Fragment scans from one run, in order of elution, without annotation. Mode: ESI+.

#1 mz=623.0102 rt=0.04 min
287.9469/4.4
289.9440/7.9
329.9578/5.0
331.9532/11.1
333.9501/4.4
351.9590/8.1
353.9545/4.4
393.9711/21.4
413.9753/12.5
415.9724/11.7
455.9857/16.9
457.9833/4.3
475.9923/20.4
477.9887/40.1
478.9862/4.4
540.0059/100.0
541.0090/12.2
558.0160/32.0

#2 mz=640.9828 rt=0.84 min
293.1736/34.2
374.0091/36.6
443.9088/51.0
547.7324/37.1
582.0422/52.5
602.0161/100.0
603.0222/37.6

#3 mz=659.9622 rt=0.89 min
106.9508/10.4
122.9244/11.7
158.9641/43.2
192.9089/7.0
212.0430/7.8
226.9488/100.0
242.9208/26.9
244.9215/9.9
258.9042/13.3
260.8935/7.0
275.8929/21.7
278.9319/6.9
322.9851/7.7
343.0160/7.1
348.0177/12.9
362.9408/8.2
393.0797/7.7
430.9101/7.6

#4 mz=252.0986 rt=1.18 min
97.0317/19.2
102.0508/12.0
112.0426/18.7
122.0581/10.5
126.0530/12.6
128.0697/13.2
140.0698/11.8
143.0549/9.8
144.0658/10.6
152.0714/10.0
161.0639/19.1
168.0609/11.1
170.0819/67.3
188.0909/56.0
189.0944/12.3
216.0856/100.0
217.0854/12.3
234.1004/20.9

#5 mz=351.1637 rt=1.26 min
128.0689/38.2
130.0872/25.0
150.0909/10.5
155.1160/8.7
162.0902/9.6
189.1281/9.5
191.1176/9.6
203.0527/18.1
221.1297/10.6
225.1224/31.2
233.1279/13.1
237.1232/8.9
238.1240/8.9
267.1321/100.0
268.1319/12.8
297.1466/12.0
315.1555/14.7
333.1642/26.4

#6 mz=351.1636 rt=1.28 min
110.0590/11.6
128.0702/41.1
129.0762/11.6
140.0634/19.6
149.0809/9.9
162.0916/12.2
164.1037/12.9
174.0939/8.7
221.1317/11.5
223.1427/10.1
225.1148/15.9
226.1268/8.9
255.1323/9.5
267.1363/100.0
268.1329/14.1
279.1331/26.9
297.1430/20.2
333.1679/10.1

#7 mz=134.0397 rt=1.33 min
109.0514/9.1
119.0347/100.0

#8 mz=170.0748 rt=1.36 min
106.0650/10.3
110.0720/4.5
134.0596/100.0
135.0632/13.7
152.0708/36.6
153.0721/5.2

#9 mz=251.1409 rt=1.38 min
95.0633/6.1
110.0711/100.0
111.0757/6.3
112.0729/6.4
121.0762/6.1
130.0879/7.7
165.0985/10.0
166.0598/14.1
167.1156/11.5
178.1333/39.1
179.0805/8.0
188.0923/6.6
190.1333/10.2
194.1300/10.7
195.1091/16.0
205.1465/12.1
223.1586/9.9
234.1217/14.6

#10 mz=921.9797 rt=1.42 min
251.1629/88.2
253.9855/66.1
304.9532/66.1
333.9337/69.3
574.8972/65.3
602.7228/59.9
622.0584/100.0
629.8711/60.6
644.0069/62.2
677.9559/65.3
678.9498/68.5
693.7782/62.2
710.9557/56.7
743.4686/58.3
747.6630/60.6
752.7803/87.4
820.6308/63.0
918.9777/63.8

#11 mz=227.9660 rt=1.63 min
132.9389/15.2
143.0419/6.3
153.0898/6.6
166.9461/13.6
169.0963/10.1
169.1247/7.7
177.9290/8.2
182.9606/13.6
184.9589/30.8
194.9391/20.8
195.9411/8.3
196.9325/7.7
202.9668/27.4
204.9635/8.1
206.9297/7.3
210.9990/6.4
212.9489/100.0
213.9478/8.1

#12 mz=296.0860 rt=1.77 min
112.0421/16.5
143.0567/29.6
146.0430/24.3
152.0346/19.8
154.0460/55.0
161.0697/25.7
166.0517/34.5
170.0461/18.4
194.0415/24.0
196.0587/17.1
200.0574/46.9
212.0560/37.3
213.0579/28.1
214.0756/28.7
232.0806/17.5
242.0647/30.0
260.0758/100.0
278.0854/33.3

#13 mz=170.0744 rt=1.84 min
106.0677/7.8
124.0746/7.7
134.0592/100.0
135.0623/19.8
143.0701/6.1
152.0725/16.9
153.0060/5.1
153.0770/9.4
157.0171/5.2
168.1000/6.5

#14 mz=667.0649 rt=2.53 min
352.9384/4.2
477.9866/4.3
540.0044/11.6
622.0294/100.0
623.0344/16.2

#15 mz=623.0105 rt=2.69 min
125.9910/4.8
287.9469/5.4
289.9423/7.2
290.9250/4.8
311.9479/5.6
331.9542/11.5
351.9596/7.1
373.9632/4.7
393.9698/24.8
413.9760/15.0
415.9698/15.3
455.9871/23.1
457.9846/6.9
475.9949/21.9
477.9888/39.2
540.0052/100.0
541.0070/11.7
558.0164/30.1

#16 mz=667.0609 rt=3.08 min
540.0114/10.5
540.9979/4.1
558.0275/4.4
622.0273/100.0
623.0362/16.6

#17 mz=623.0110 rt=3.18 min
125.9911/6.5
269.9347/5.3
289.9431/6.9
331.9534/16.3
333.9495/5.2
351.9612/10.2
353.9551/5.9
373.9628/5.7
393.9687/25.3
413.9778/16.3
415.9731/14.4
455.9863/22.9
457.9835/7.7
475.9936/24.2
477.9897/43.1
540.0064/100.0
541.0085/13.1
558.0161/34.6

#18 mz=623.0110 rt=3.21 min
269.9376/5.9
287.9480/5.1
289.9425/6.6
291.9372/6.6
329.9554/5.3
331.9536/14.4
351.9594/9.2
373.9642/6.2
393.9691/24.9
413.9776/17.3
415.9723/13.8
455.9874/22.0
457.9814/5.9
475.9930/24.8
477.9886/38.9
540.0054/100.0
541.0081/10.2
558.0162/34.5

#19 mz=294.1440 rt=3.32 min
99.0427/6.7
114.0539/8.8
128.1042/4.7
140.1085/5.5
143.0591/6.6
168.1000/7.1
182.1139/7.4
184.0590/5.5
192.9995/12.5
212.1254/9.8
228.9361/5.1
230.1369/100.0
231.1419/20.7
248.1529/6.6
258.1315/35.5
259.1356/5.8
276.1438/26.9
277.1404/6.7

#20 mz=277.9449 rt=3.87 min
100.9894/5.5
130.0485/7.1
137.0697/6.1
160.9553/9.2
186.9232/7.6
190.8837/5.9
194.9066/6.7
208.9032/11.8
217.0587/6.5
220.1490/6.1
226.9105/16.9
232.0256/7.2
244.9262/21.7
246.9130/6.0
260.9389/6.2
262.9311/100.0
263.8843/9.1
263.9463/7.7

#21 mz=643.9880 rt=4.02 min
324.0311/33.0
330.9925/35.8
417.1736/32.1
559.7183/44.2
582.9879/41.4
602.0167/100.0
637.9690/32.1

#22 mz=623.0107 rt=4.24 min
287.9472/4.6
289.9407/10.4
329.9582/4.2
331.9535/11.1
351.9601/8.1
353.9553/5.9
393.9704/23.1
395.9662/4.4
413.9754/15.0
415.9730/15.6
455.9860/21.2
457.9826/5.5
475.9940/28.5
477.9886/36.8
478.9883/4.7
540.0058/100.0
541.0100/12.3
558.0174/32.9

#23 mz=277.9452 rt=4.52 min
120.0841/5.4
124.0399/8.1
144.0611/7.3
147.1173/6.4
178.9179/5.2
206.1198/7.1
208.9030/16.1
209.9047/5.8
219.0979/5.5
224.9070/9.1
225.8827/5.2
226.9088/10.4
227.9180/5.5
243.9643/5.3
244.0526/5.1
244.9260/18.0
262.9323/100.0
264.9330/13.4

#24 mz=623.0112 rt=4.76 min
125.9911/4.2
269.9368/5.1
289.9427/8.7
331.9536/10.1
351.9596/9.9
353.9557/5.3
393.9706/21.1
395.9688/4.7
413.9755/14.9
415.9735/12.6
455.9872/19.6
457.9817/7.8
475.9938/26.0
477.9890/39.3
478.9865/5.4
540.0052/100.0
541.0092/10.9
558.0153/34.4

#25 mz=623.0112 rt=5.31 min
289.9429/8.1
291.9377/5.9
331.9535/12.5
351.9596/10.7
353.9539/5.4
393.9703/26.7
395.9662/6.1
413.9763/14.6
415.9714/11.8
455.9875/22.4
457.9821/5.6
475.9933/25.2
477.9904/43.2
478.9864/5.8
540.0057/100.0
541.0098/13.2
558.0153/35.0
559.0215/5.3

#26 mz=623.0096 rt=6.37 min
287.9485/4.7
289.9417/6.9
329.9566/4.4
331.9547/10.0
351.9592/9.8
353.9548/5.7
393.9698/25.3
395.9666/5.2
413.9764/14.1
415.9720/14.0
455.9863/20.2
457.9830/6.9
475.9942/23.5
477.9889/34.3
478.9892/4.1
540.0057/100.0
541.0102/12.6
558.0171/32.5

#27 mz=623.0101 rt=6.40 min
289.9421/6.6
311.9473/4.9
331.9535/9.6
351.9586/11.6
353.9569/5.0
373.9608/5.0
393.9701/22.1
395.9695/5.5
413.9762/12.2
415.9752/12.8
455.9869/21.1
457.9795/6.9
475.9943/26.9
477.9888/38.9
540.0058/100.0
541.0104/10.7
558.0167/34.1
559.0178/4.8

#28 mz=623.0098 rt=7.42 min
125.9904/5.0
289.9417/6.6
331.9533/14.2
351.9587/8.2
353.9563/4.9
373.9658/5.0
393.9699/22.8
411.9781/4.5
413.9756/16.8
415.9718/12.6
455.9866/22.1
457.9821/6.0
475.9927/24.4
477.9899/40.3
478.9857/5.1
540.0054/100.0
541.0105/11.8
558.0166/34.4

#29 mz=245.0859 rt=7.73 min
107.1203/4.1
125.0709/43.7
137.0462/4.2
153.1009/18.1
154.0752/5.4
181.0960/100.0
209.0219/5.8
227.0348/15.4
245.0897/4.1

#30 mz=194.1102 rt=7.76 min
103.0514/4.8
106.0776/6.5
107.0493/54.9
120.0757/5.6
130.0989/5.2
131.0466/5.5
134.0713/5.9
135.0434/100.0
136.0486/6.6
149.9843/4.7
163.1005/4.6
182.0790/7.2
185.9505/5.0
187.0045/5.9
189.0292/5.3

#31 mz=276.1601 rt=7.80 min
112.0741/10.8
120.0809/14.8
130.0649/14.4
175.0854/26.7
204.9379/12.4
222.9543/11.5
226.9167/13.8
240.9647/50.0
241.9627/22.4
242.9450/30.1
243.9382/11.7
258.9736/100.0
259.1458/14.7
259.9747/33.5
260.1441/17.8
260.9562/52.2
261.9491/20.9
262.9318/29.3

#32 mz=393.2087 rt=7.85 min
164.1060/38.8
189.0919/12.0
194.1158/12.9
196.1314/32.9
198.1143/10.5
212.1297/28.1
214.1055/9.9
216.1211/10.7
230.1384/67.7
231.1699/8.2
232.1161/12.1
244.1177/15.2
309.1815/100.0
310.1879/17.0
321.1766/16.1
339.1941/26.5
355.1859/31.9
357.2004/27.5

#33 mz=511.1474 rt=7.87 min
203.0773/27.6
267.0766/100.0
268.0779/11.7
269.0739/5.0

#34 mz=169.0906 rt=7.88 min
96.0800/64.3
97.0843/32.3
98.0591/100.0
110.0601/34.2
114.0400/31.0
116.9940/22.5
122.0768/41.8
123.0812/38.3
125.0659/22.8
126.0954/24.4
128.0584/24.4
149.9647/30.4
151.0219/53.5
151.9928/29.8
152.0204/29.1
153.0009/28.2
154.0262/26.9
154.0731/35.1

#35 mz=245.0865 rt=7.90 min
120.0842/4.3
123.0446/4.9
125.0704/29.9
155.0764/4.9
177.0075/4.3
181.0973/100.0
182.1005/8.0
183.1126/24.2
226.9999/4.9
227.0347/4.3
243.0929/4.3

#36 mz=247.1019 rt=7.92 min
99.0920/4.6
125.0718/6.9
127.0871/22.6
138.0910/11.5
155.1174/31.9
181.0975/10.4
183.1110/100.0
184.1178/9.5

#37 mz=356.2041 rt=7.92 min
102.0911/6.4
130.0875/4.8
142.0844/7.6
166.0861/4.9
211.1441/60.5
212.1438/7.5
213.1202/4.1
227.1382/100.0
228.1407/13.8
296.1786/4.3

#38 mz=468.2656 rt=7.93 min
129.1011/34.2
130.0890/26.0
147.1128/71.6
166.0978/19.8
181.0961/100.0
182.0982/34.5
183.1179/21.2
183.1436/20.1
195.0994/19.6
209.0895/74.6
248.1190/22.6
269.0851/62.0
294.1423/19.9
309.1206/39.5
393.1940/20.9
403.1404/19.8
404.1622/18.9
411.2328/23.9

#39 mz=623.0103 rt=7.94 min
289.9414/7.1
290.9265/4.5
331.9538/11.7
351.9597/7.6
353.9569/5.5
373.9623/6.5
393.9704/17.8
395.9662/5.3
413.9780/14.0
415.9718/11.9
455.9864/20.2
457.9839/5.7
475.9920/21.0
477.9880/34.2
478.9861/5.1
540.0057/100.0
541.0089/12.4
558.0173/27.1

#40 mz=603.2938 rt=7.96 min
129.1012/6.3
136.0746/9.4
147.0787/18.8
169.1284/8.5
197.1299/18.9
198.1307/7.7
233.1267/5.3
244.1283/100.0
245.1311/10.3
261.1219/7.6
268.1259/4.5
407.1875/8.6
457.2478/4.3
504.2381/5.8
601.3134/4.6

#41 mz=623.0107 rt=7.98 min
269.9339/6.0
287.9489/5.3
289.9418/7.3
331.9521/11.4
351.9585/9.9
354.9410/5.4
393.9708/23.0
395.9658/5.2
413.9738/14.0
415.9708/17.5
455.9858/17.0
457.9818/5.6
475.9937/25.8
477.9893/43.6
540.0052/100.0
541.0070/13.8
558.0175/37.7
559.0219/5.8

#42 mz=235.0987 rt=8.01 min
107.0485/100.0
108.0532/16.6
113.0304/6.7
117.0754/13.9
118.0630/7.6
119.0462/25.7
120.0574/8.0
133.1026/6.4
136.0739/41.8
146.0707/12.5
147.0422/6.6
158.0972/6.3
160.0741/7.6
166.9439/9.2
182.0906/7.0
189.0140/6.5
190.1573/7.0
195.9424/8.4

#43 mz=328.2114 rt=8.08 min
98.0342/6.1
102.0923/6.9
113.1143/7.4
153.1372/28.1
155.0129/6.5
165.0897/13.7
168.1452/7.0
181.1354/12.0
182.0876/6.7
183.1486/19.8
192.0650/7.1
197.1262/11.3
211.1437/10.0
215.1350/15.0
229.1553/100.0
230.1523/19.0
266.0776/7.3
326.2102/11.1

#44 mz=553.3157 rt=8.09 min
123.0955/9.6
136.0747/10.7
183.1456/36.8
197.1276/16.7
207.0796/10.0
211.1427/47.2
213.1206/13.0
227.1061/19.8
229.1508/10.0
238.1113/10.1
243.1180/15.0
244.1275/100.0
245.1263/27.5
248.1506/11.7
312.1845/12.4
463.1461/11.0
470.2220/9.5
522.7581/9.5

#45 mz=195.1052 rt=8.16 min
98.0614/100.0
99.0627/5.7
107.0484/25.2
114.9354/4.5
123.0666/4.5
131.0606/6.8
135.0432/17.2
136.0595/6.3
137.1045/4.9
146.0595/5.4
151.1251/8.7
154.0624/7.9
154.9408/4.7
164.9862/5.2
172.0154/5.2
174.9868/5.6
176.9771/6.1
181.0802/4.7

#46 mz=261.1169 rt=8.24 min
113.1074/15.2
141.1005/9.1
152.1071/6.4
169.1331/34.8
170.1347/4.2
175.0849/5.4
197.1285/100.0
198.1288/9.5

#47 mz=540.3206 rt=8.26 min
126.0562/10.1
167.1179/12.2
169.1266/13.5
183.1483/42.0
184.1519/12.7
195.1120/14.5
197.1292/10.3
211.1413/62.0
212.1396/11.3
213.1159/10.7
283.1105/29.9
293.1503/15.8
308.2024/16.7
330.2029/31.7
427.2041/14.5
427.2531/100.0
428.2531/31.9
478.2481/11.9

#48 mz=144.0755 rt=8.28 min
102.0490/15.4
103.0531/65.1
104.0482/51.6
115.0547/100.0
116.0524/25.3
117.0573/81.2
118.0425/14.9
118.0655/54.7
126.0461/14.2
127.0541/28.4
128.0566/26.7
142.0653/42.7

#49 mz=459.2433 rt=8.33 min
126.0565/8.3
169.1318/23.2
197.1284/44.8
261.1205/27.1
262.1235/4.6
263.1393/100.0
264.1397/16.5
360.1900/59.6
361.1960/13.9
362.1991/5.0

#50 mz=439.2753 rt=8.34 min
126.0543/10.6
183.1476/18.1
211.1427/22.8
229.1550/100.0
230.1578/12.3
326.2061/53.5
327.2068/14.6

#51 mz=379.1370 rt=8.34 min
138.0580/13.7
144.0811/90.1
145.0824/15.8
149.1006/9.3
151.0816/9.4
152.0722/9.9
156.0798/12.4
170.1182/11.0
172.0614/14.7
173.0668/13.5
190.0685/9.7
218.0673/100.0
219.1207/12.8
231.0630/9.8
261.1191/9.4
335.2018/9.5
361.1363/22.0
363.0705/14.8

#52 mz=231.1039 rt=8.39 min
104.0511/6.1
113.0709/5.3
117.0586/9.7
118.0606/11.3
126.0715/5.4
130.0626/11.9
143.0714/24.0
144.0773/12.4
154.0640/11.9
156.0753/8.9
158.0964/100.0
159.0946/12.1
168.0792/15.2
169.0894/7.1
170.0990/10.0
172.0719/6.5
188.0182/5.8
188.0658/9.9

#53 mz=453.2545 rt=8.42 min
153.1383/13.8
181.1333/36.7
199.1449/6.2
209.1237/6.9
227.1386/100.0
228.1427/12.3
229.0503/10.5

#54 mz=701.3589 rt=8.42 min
191.1007/7.8
227.1387/13.0
249.1199/100.0
250.1259/10.9
267.1292/7.5
272.0606/6.2
274.0533/4.9
305.0367/5.7
311.1168/4.8
311.1667/5.3
318.1431/5.3
412.1068/5.3
419.2264/6.4
476.7384/5.4
540.8368/5.0
558.2659/5.1
638.3150/5.7
699.3622/6.0

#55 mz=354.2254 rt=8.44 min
98.0976/58.4
100.0762/6.8
155.1208/4.1
167.1541/100.0
168.1548/15.5
183.1868/8.8
195.1480/71.8
196.1526/11.8
223.1446/33.1
257.1862/23.9
258.1866/8.4

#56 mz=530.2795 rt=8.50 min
120.0813/6.4
127.0864/29.4
144.0943/4.9
155.0812/50.6
157.0963/6.0
166.0925/4.7
183.1521/4.0
210.0946/4.0
229.1531/100.0
230.1533/28.4
231.1535/5.8
263.1352/4.5
274.1500/4.0
302.1505/5.7
303.1559/4.5
476.1993/4.4

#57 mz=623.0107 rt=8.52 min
289.9426/7.0
329.9568/6.0
331.9526/13.7
333.9456/5.3
351.9615/7.4
353.9539/4.9
373.9656/5.7
393.9693/27.0
413.9765/14.6
415.9731/14.4
455.9848/21.1
457.9811/6.3
475.9936/21.5
477.9888/36.6
540.0057/100.0
541.0060/12.1
558.0170/32.1
559.0171/5.0

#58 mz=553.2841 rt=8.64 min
107.0499/7.8
136.0757/27.1
171.1142/16.0
173.1289/4.3
183.1498/26.9
211.1433/58.3
212.1496/6.3
229.0955/4.1
229.1533/100.0
230.1568/13.7
249.1591/24.0
277.1561/55.7
278.1585/9.4
306.2195/4.6
324.2242/9.0
325.2129/4.3
342.2372/6.4

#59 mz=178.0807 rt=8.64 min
104.0472/6.0
105.0679/11.0
106.0696/9.3
106.9916/7.1
115.0537/34.2
116.0488/16.8
117.0568/52.7
118.0648/10.9
119.0544/11.3
120.0799/6.1
131.0772/6.8
132.0439/100.0
132.0794/21.3
132.9641/7.1
133.0837/9.0
140.0478/8.7
142.0664/7.6
151.9835/8.2

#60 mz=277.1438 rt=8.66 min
107.0491/73.5
114.0884/16.4
119.0474/22.5
121.0661/14.7
126.0879/4.9
128.0233/5.6
136.0748/100.0
137.0814/15.8
144.0791/4.8
146.0632/11.3
171.1157/18.8
172.0737/8.1
204.1409/19.9
205.1379/6.3
232.1342/4.7
249.1617/9.7
260.2038/9.4
277.1479/9.8

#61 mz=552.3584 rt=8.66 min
143.1159/5.8
168.1622/5.4
183.1512/32.3
192.0737/4.8
199.0802/6.1
211.1434/42.7
212.1456/19.4
226.1238/5.6
229.1546/100.0
230.1568/5.1
244.1113/5.2
305.0972/5.1
306.2123/8.3
319.0499/5.9
342.2347/13.8
360.0789/4.8
430.1490/4.8
439.2947/8.8

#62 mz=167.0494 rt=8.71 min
95.0504/13.2
115.0107/12.5
121.0753/8.2
122.0788/6.6
133.0141/22.5
134.0291/6.4
143.0052/9.3
147.0917/9.9
150.0420/7.6
151.0238/100.0
152.0248/11.5
156.9916/8.0
167.0511/22.5

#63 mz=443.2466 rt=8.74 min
183.1118/33.0
184.1141/7.5
211.1425/77.5
212.1437/10.8
231.1175/5.3
233.1245/100.0
234.1298/12.0
251.1361/34.8
252.1400/4.2

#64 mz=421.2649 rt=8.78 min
183.1477/11.7
211.1436/100.0
212.1478/15.2

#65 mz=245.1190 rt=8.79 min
98.0623/5.1
120.0805/36.5
137.0691/4.7
153.0662/11.8
154.0732/100.0
155.0760/11.7
172.1113/17.6
217.1326/18.7

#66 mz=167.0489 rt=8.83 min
122.0968/7.7
124.0853/5.2
133.0125/14.8
134.0148/7.9
135.0090/5.9
138.9913/6.5
148.9721/7.3
151.0240/100.0
152.0234/14.1
153.0156/9.0
158.9750/4.4

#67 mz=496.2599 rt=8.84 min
130.0635/10.2
138.0552/12.1
147.0757/10.0
155.0821/22.3
176.0121/7.9
183.0759/16.4
183.1497/95.0
227.0255/8.9
240.1674/9.7
255.1102/9.7
266.1137/96.8
267.1121/9.4
319.0951/11.2
345.1008/10.8
351.2039/100.0
352.2010/12.2
379.2023/9.9
489.9417/10.0

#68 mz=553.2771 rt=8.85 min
120.0813/4.4
136.0754/4.4
167.0797/4.0
211.1428/5.7
213.0886/16.7
214.0915/6.6
230.1116/100.0
231.1156/10.5
245.1242/18.2
306.1255/5.9
311.1368/4.2
551.3770/4.4

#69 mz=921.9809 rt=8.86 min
211.1417/28.3
232.1263/25.1
267.1114/24.0
281.1438/27.1
306.1190/30.0
313.1038/44.4
323.0891/29.4
331.1208/65.9
333.1253/78.3
373.1429/24.6
438.3544/22.2
464.9954/33.3
505.2301/25.5
515.2081/100.0
516.2031/30.8
517.2246/34.5
519.2073/43.8
523.2426/55.5

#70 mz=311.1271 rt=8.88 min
105.0682/6.6
107.0493/51.7
108.0532/8.1
114.0426/15.8
120.0534/6.1
120.0810/84.5
121.0838/7.6
130.0653/5.8
136.0748/100.0
137.0774/10.0
146.0596/20.5
177.1000/5.3
205.0945/12.1
211.1420/9.1
238.1216/47.3
239.1236/12.6
283.1422/12.2
303.1238/10.4

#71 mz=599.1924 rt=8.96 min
120.0789/11.1
195.0284/8.2
226.0245/8.6
236.1024/9.1
297.1475/9.0
301.0725/51.7
317.0576/12.6
319.0656/10.6
321.1289/100.0
322.1334/19.2
335.0188/9.4
336.0134/9.5
337.0244/9.2
341.1779/23.3
343.0739/10.1
351.2180/8.6
371.0662/14.5
408.0848/8.6

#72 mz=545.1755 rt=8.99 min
127.0884/7.1
155.0731/6.2
165.0722/8.7
167.0762/6.6
223.1455/7.9
239.1333/6.1
245.1262/12.4
301.0711/100.0
301.1126/12.4
302.0709/25.2
303.0665/20.6
319.0599/6.1
319.0957/19.6
323.0695/6.3
339.2455/6.9
387.1921/6.5
456.8343/6.3
465.7197/7.4

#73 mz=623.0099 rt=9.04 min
269.9356/4.9
289.9417/6.5
291.9385/5.1
331.9517/8.5
333.9478/4.8
351.9625/6.4
353.9577/5.3
393.9682/19.0
413.9753/13.3
415.9714/11.8
455.9867/17.1
457.9796/6.4
475.9921/23.2
477.9879/35.3
478.9881/5.5
540.0042/100.0
541.0068/13.7
558.0168/34.6

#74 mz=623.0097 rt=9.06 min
287.9430/4.7
289.9405/8.8
290.9272/5.2
329.9594/5.8
331.9528/11.6
351.9583/8.9
353.9573/5.1
393.9696/22.2
413.9757/13.9
415.9719/18.2
455.9846/18.0
457.9833/6.3
475.9916/24.6
477.9890/36.3
540.0046/100.0
541.0061/10.3
558.0171/34.8
559.0225/5.0

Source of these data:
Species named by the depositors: Colostethus panamansis
Instrument: maXis
Run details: extract: ethyl acetate; medium: R2A broth; setting: ventral skin
Data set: 3D molecular cartography of the Panamanian rocket frog Colostethus panamansis (Dendrobatidae)
Repository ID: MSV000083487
